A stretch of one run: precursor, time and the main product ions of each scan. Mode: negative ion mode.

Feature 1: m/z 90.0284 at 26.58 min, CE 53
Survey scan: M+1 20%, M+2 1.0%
90.028 [100]
88.055 [5]
86.053 [5]
77.987 [4]
77.059 [5]
74.961 [5]
73.926 [5]
67.925 [4]
66.039 [5]
63.014 [5]

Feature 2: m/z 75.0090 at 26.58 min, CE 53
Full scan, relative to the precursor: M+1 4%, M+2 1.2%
75.009 [100]
60.189 [13]

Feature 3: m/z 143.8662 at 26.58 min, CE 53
68.066 [100]

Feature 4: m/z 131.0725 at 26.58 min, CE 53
131.072 [100]
85.066 [43]
74.071 [36]
52.010 [36]

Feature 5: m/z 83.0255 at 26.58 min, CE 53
83.025 [100]
54.644 [35]
54.064 [46]
50.374 [36]

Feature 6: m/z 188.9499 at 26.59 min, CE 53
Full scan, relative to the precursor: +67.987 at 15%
146.380 [52]
144.961 [100]
120.005 [53]
111.214 [52]
97.655 [51]
91.976 [60]
81.800 [47]
73.671 [53]
64.171 [47]
50.208 [42]

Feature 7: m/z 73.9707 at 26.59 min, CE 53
63.289 [81]
62.090 [100]

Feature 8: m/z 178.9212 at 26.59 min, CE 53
139.294 [44]
115.612 [42]
77.932 [40]
71.240 [39]
57.976 [100]
53.039 [46]

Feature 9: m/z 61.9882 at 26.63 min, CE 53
61.988 [100]

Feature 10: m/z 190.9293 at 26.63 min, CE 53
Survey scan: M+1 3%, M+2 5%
182.605 [85]
176.810 [82]
171.374 [100]
126.492 [79]
121.470 [89]
119.519 [80]
80.474 [84]
63.931 [72]
53.209 [91]
52.308 [70]

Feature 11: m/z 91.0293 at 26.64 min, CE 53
91.029 [100]
88.285 [47]
86.869 [52]
85.848 [50]
63.097 [46]

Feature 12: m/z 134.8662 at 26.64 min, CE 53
134.867 [100]
78.939 [14]
75.626 [16]
73.322 [13]
56.564 [14]
56.550 [12]
56.101 [17]
51.937 [13]

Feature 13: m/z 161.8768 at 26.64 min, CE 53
161.877 [81]
143.866 [100]
107.793 [47]
94.566 [47]
80.340 [42]
65.780 [40]

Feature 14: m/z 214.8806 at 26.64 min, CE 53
185.102 [30]
122.896 [100]
116.053 [25]
99.069 [25]
72.886 [23]
61.988 [39]

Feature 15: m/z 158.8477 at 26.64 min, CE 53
158.848 [100]
134.718 [94]
128.143 [75]
118.672 [85]
81.590 [81]
78.963 [88]
78.334 [84]
67.792 [81]
59.829 [70]

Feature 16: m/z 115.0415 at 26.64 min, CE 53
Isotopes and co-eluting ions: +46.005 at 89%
108.656 [100]
60.807 [89]

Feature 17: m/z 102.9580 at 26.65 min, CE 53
73.030 [50]
59.014 [100]
57.034 [69]
55.035 [48]

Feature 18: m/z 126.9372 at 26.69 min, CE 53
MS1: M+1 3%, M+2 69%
112.689 [45]
111.347 [50]
110.891 [48]
98.674 [52]
82.946 [100]
77.542 [47]
71.520 [42]
60.658 [52]

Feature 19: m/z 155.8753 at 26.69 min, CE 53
155.876 [50]
81.913 [14]
80.242 [17]
57.975 [100]
52.692 [14]

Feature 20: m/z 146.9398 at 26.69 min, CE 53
140.488 [5]
89.025 [9]
70.151 [4]
68.361 [5]
64.053 [5]
61.988 [100]

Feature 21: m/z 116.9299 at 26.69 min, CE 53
116.930 [65]
99.927 [100]
73.030 [24]
71.051 [23]
55.984 [19]

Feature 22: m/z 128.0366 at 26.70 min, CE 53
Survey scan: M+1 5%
128.037 [100]
122.859 [52]
117.146 [53]
56.073 [48]

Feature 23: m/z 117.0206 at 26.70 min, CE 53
99.927 [100]
73.029 [26]
71.095 [22]

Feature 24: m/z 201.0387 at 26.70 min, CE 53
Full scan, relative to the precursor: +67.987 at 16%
196.773 [47]
159.106 [43]
107.925 [43]
94.074 [42]
91.975 [54]
89.025 [100]
77.897 [39]
55.933 [42]

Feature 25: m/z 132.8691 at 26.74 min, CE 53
132.869 [100]
127.272 [18]
104.672 [17]
76.090 [14]
58.238 [14]
56.785 [15]
54.899 [13]
52.685 [13]
51.826 [12]
50.374 [13]

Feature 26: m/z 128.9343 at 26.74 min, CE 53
111.531 [60]
91.077 [49]
84.943 [100]
79.428 [44]
57.987 [53]
56.569 [48]

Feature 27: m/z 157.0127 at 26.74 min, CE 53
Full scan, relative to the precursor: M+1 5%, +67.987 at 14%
147.198 [33]
89.025 [100]
72.746 [20]
72.271 [25]
68.444 [22]
55.193 [21]

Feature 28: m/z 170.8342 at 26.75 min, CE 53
119.454 [100]
92.059 [84]
89.427 [81]
85.318 [84]
54.211 [79]

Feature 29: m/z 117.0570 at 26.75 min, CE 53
106.383 [33]
99.927 [100]
62.854 [31]
57.385 [32]

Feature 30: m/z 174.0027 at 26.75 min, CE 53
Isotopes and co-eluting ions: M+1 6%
146.197 [19]
85.570 [20]
61.988 [100]
58.872 [16]
54.631 [16]

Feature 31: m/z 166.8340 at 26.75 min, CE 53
98.273 [77]
91.975 [100]
53.230 [74]

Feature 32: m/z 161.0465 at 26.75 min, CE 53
133.315 [86]
85.616 [88]
78.795 [100]
61.177 [78]
52.797 [81]

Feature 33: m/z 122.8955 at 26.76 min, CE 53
84.192 [79]
74.925 [99]
68.747 [100]
58.399 [77]
58.264 [70]

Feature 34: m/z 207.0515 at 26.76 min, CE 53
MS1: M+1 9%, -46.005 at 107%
145.157 [100]
114.979 [80]
108.965 [81]
106.852 [94]
50.923 [75]

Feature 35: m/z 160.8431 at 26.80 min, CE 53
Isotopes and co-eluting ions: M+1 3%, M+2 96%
160.843 [100]
117.069 [3]
76.962 [3]
70.002 [3]

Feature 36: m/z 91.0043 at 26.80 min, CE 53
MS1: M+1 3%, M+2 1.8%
76.282 [98]
68.976 [100]
61.219 [99]

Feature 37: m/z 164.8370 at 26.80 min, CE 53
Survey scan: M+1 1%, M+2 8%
164.837 [100]
82.052 [8]
72.931 [8]
57.077 [6]

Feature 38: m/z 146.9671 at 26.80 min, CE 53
137.096 [4]
105.895 [4]
89.025 [9]
71.897 [4]
61.988 [100]

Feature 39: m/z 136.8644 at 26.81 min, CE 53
93.035 [100]
91.976 [67]
91.053 [38]
88.875 [36]

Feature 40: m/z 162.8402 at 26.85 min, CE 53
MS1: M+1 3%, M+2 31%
162.840 [100]
159.979 [4]
115.281 [3]
83.076 [3]
82.657 [3]
57.804 [2]

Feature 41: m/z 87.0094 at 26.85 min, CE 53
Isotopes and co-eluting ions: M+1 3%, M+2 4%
87.009 [100]
77.751 [49]
76.036 [50]
68.885 [44]

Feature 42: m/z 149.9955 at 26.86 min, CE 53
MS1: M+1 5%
149.996 [100]
139.684 [77]
138.699 [75]
127.695 [75]
62.684 [67]
57.643 [72]
53.565 [64]
51.104 [81]

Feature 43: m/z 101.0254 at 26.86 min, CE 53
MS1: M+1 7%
96.208 [87]
90.798 [91]
80.312 [100]
70.496 [84]
70.474 [83]
65.879 [92]

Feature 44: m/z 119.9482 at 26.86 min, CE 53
95.747 [12]
76.394 [16]
67.412 [12]
61.988 [100]
53.796 [11]
50.488 [11]

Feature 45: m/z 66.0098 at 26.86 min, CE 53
66.010 [100]
61.128 [5]

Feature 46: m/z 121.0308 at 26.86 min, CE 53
121.031 [100]
114.545 [41]
104.246 [39]
81.856 [36]
57.341 [44]
54.041 [39]
51.844 [36]

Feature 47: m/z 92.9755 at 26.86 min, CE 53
89.226 [62]
65.015 [100]
59.678 [54]

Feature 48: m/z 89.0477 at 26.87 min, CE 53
87.010 [57]
71.014 [100]

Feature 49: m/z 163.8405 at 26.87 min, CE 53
163.841 [85]
112.547 [93]
93.582 [82]
91.488 [73]
66.010 [100]
52.917 [61]

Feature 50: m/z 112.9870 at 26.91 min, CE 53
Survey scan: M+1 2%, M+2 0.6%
91.974 [12]
90.043 [10]
79.100 [10]
68.996 [100]

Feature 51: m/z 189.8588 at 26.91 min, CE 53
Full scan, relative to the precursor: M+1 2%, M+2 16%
189.858 [7]
161.877 [45]
143.866 [74]
61.988 [100]

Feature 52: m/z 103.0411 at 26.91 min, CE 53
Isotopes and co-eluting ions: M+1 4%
103.042 [100]
96.961 [39]
59.014 [54]
56.907 [52]

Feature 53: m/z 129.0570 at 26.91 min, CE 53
104.076 [78]
84.944 [100]
82.917 [86]
60.975 [61]

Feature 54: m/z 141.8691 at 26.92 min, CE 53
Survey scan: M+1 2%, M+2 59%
141.869 [100]
122.400 [94]
113.735 [82]
101.088 [94]
94.573 [81]
72.926 [95]
71.197 [93]
62.280 [94]

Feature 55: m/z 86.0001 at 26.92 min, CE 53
86.000 [100]
64.614 [29]
59.250 [32]

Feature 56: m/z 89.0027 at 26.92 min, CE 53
87.009 [46]
71.014 [100]

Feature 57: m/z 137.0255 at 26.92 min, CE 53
93.035 [100]
92.104 [33]
50.040 [29]

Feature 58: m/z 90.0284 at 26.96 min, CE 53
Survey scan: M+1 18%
90.028 [100]
86.295 [8]
75.392 [7]
50.169 [6]

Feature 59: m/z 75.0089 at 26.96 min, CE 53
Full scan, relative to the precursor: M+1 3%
75.009 [100]
67.741 [12]
55.519 [12]
52.614 [10]

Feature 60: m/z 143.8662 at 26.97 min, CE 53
133.793 [95]
124.823 [100]
85.080 [82]
68.372 [99]
65.711 [99]

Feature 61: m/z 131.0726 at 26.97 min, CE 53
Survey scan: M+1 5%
94.858 [100]
78.815 [88]
73.466 [92]
73.127 [90]
59.655 [81]
56.905 [87]
52.868 [82]

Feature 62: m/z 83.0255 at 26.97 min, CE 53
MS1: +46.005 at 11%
83.025 [100]
58.982 [41]
54.008 [35]

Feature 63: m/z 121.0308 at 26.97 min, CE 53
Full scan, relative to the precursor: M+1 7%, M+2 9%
100.620 [38]
91.974 [49]
71.524 [35]
61.988 [100]
57.409 [39]
55.751 [34]

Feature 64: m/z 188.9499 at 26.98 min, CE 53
168.636 [90]
110.881 [86]
106.616 [82]
93.544 [100]
74.786 [86]
72.810 [88]
67.530 [81]
65.319 [97]
52.543 [68]

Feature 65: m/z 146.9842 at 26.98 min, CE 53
123.466 [4]
119.816 [6]
105.276 [5]
102.079 [4]
89.025 [8]
61.988 [100]
57.175 [4]
52.243 [4]
51.107 [4]

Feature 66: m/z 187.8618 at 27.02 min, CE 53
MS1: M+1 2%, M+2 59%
159.880 [68]
141.869 [100]
103.112 [8]
61.988 [92]
51.911 [8]

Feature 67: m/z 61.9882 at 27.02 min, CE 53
61.988 [100]

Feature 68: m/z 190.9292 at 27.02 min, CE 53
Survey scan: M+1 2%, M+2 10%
168.686 [90]
164.479 [77]
137.262 [82]
115.885 [100]
114.507 [90]
80.514 [87]
69.358 [89]
56.547 [71]

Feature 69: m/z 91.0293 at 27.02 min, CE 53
91.030 [100]
68.028 [77]
56.425 [68]
54.615 [75]
53.081 [69]
50.137 [67]

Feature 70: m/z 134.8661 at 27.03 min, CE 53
134.867 [100]
106.848 [19]
103.103 [16]
62.002 [17]

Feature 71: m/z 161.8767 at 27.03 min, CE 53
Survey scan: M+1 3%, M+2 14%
161.877 [84]
143.866 [100]
66.013 [29]

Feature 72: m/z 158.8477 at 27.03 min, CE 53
158.847 [100]
144.092 [62]
137.521 [60]
106.459 [60]
102.472 [62]
77.765 [45]
58.071 [48]

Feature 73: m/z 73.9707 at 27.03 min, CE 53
71.165 [81]
68.370 [85]
63.391 [77]
57.741 [100]
56.210 [77]

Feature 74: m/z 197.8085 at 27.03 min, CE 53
177.997 [100]
70.019 [79]
63.963 [97]
61.988 [88]

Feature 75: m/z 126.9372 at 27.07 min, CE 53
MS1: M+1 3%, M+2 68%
108.145 [51]
98.540 [46]
93.141 [46]
82.946 [100]
64.686 [48]
51.149 [40]

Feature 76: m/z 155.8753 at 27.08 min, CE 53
155.876 [21]
135.749 [13]
121.244 [14]
107.173 [12]
76.399 [12]
70.845 [11]
66.633 [10]
57.975 [100]
57.363 [11]
53.628 [10]

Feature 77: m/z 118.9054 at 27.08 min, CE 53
102.287 [84]
97.780 [100]
86.317 [79]
80.140 [77]
60.675 [73]
57.803 [85]
53.397 [73]

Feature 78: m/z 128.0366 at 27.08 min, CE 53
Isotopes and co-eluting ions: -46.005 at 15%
128.037 [100]
91.974 [63]
64.899 [62]
59.031 [65]
57.026 [54]

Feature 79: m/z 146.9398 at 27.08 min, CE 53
132.549 [5]
122.672 [4]
80.736 [3]
72.202 [4]
66.968 [4]
66.360 [4]
61.988 [100]
57.414 [4]
51.210 [4]

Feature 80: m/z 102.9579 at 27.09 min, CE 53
91.973 [63]
59.013 [85]
57.034 [100]

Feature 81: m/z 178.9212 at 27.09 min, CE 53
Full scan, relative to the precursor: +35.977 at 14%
153.389 [45]
57.975 [100]

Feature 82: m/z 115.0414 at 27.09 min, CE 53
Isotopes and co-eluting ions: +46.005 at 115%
89.330 [97]
76.011 [93]
60.650 [100]
55.869 [89]
52.568 [86]

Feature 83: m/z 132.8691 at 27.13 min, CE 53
132.869 [100]
92.135 [11]
83.176 [13]
67.597 [12]
57.271 [11]

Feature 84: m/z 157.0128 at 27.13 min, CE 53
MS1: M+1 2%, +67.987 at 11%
146.910 [23]
91.977 [24]
89.025 [100]
56.076 [18]

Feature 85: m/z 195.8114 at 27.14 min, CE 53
190.171 [97]
177.093 [91]
160.843 [100]
121.677 [92]

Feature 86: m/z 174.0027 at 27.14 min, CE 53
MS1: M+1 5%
161.320 [22]
117.375 [27]
90.164 [21]
72.142 [29]
61.988 [100]
61.734 [18]
53.798 [18]
51.445 [19]

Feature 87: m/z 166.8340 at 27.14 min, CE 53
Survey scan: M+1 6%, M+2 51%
137.718 [100]
117.734 [96]
62.926 [86]
59.166 [81]
58.601 [86]

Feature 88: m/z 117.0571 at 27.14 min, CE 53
99.927 [100]
91.973 [28]
87.867 [27]

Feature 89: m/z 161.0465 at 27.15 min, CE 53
158.194 [98]
103.322 [92]
91.898 [92]
90.680 [100]
77.237 [80]

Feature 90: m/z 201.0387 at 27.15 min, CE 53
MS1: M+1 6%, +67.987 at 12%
152.877 [36]
137.900 [35]
106.943 [39]
89.025 [100]
64.068 [34]

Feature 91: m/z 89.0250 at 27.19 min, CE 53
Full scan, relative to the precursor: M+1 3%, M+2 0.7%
89.025 [100]
87.009 [2]
71.014 [3]

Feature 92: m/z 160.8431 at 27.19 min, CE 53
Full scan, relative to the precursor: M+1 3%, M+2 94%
160.843 [100]
106.033 [4]
64.915 [3]
53.919 [3]

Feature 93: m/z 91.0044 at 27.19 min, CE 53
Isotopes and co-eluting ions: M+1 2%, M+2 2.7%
85.859 [100]
56.477 [87]

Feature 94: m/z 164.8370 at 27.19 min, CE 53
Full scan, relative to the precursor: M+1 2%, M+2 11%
164.837 [100]
119.274 [10]
94.802 [12]
81.014 [12]
79.010 [12]
61.501 [11]

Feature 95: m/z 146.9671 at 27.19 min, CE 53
91.975 [7]
91.970 [5]
89.025 [9]
75.944 [5]
61.988 [100]

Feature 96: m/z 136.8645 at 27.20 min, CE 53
136.864 [100]
93.036 [95]
88.936 [73]
79.021 [68]
62.040 [68]

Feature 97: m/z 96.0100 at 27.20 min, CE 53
86.639 [47]
84.301 [58]
78.862 [41]
72.433 [46]
68.014 [100]
61.988 [40]
59.745 [36]
50.004 [52]

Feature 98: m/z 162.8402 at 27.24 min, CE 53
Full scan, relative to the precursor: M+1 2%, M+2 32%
162.840 [100]
56.665 [3]
51.659 [3]
51.362 [3]

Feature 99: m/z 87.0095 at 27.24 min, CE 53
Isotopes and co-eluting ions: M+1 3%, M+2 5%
87.010 [100]
77.085 [38]
76.550 [46]
67.537 [40]
62.302 [32]
57.157 [41]
54.598 [35]

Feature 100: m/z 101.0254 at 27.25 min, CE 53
77.395 [100]
60.273 [99]
52.170 [95]
52.040 [99]
51.368 [83]

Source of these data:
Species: Rattus norvegicus
MS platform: Thermo Q Exactive Orbitrap
Preparation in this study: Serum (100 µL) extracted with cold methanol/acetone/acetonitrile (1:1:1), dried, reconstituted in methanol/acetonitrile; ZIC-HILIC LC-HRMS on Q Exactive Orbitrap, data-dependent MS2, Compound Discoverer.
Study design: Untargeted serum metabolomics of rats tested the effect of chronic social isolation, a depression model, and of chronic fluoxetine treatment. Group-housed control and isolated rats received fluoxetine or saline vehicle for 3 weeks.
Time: 3 weeks treatment
Treatment: fluoxetine
Material: serum
Health: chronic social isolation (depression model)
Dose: 15 mg/kg/day
Project: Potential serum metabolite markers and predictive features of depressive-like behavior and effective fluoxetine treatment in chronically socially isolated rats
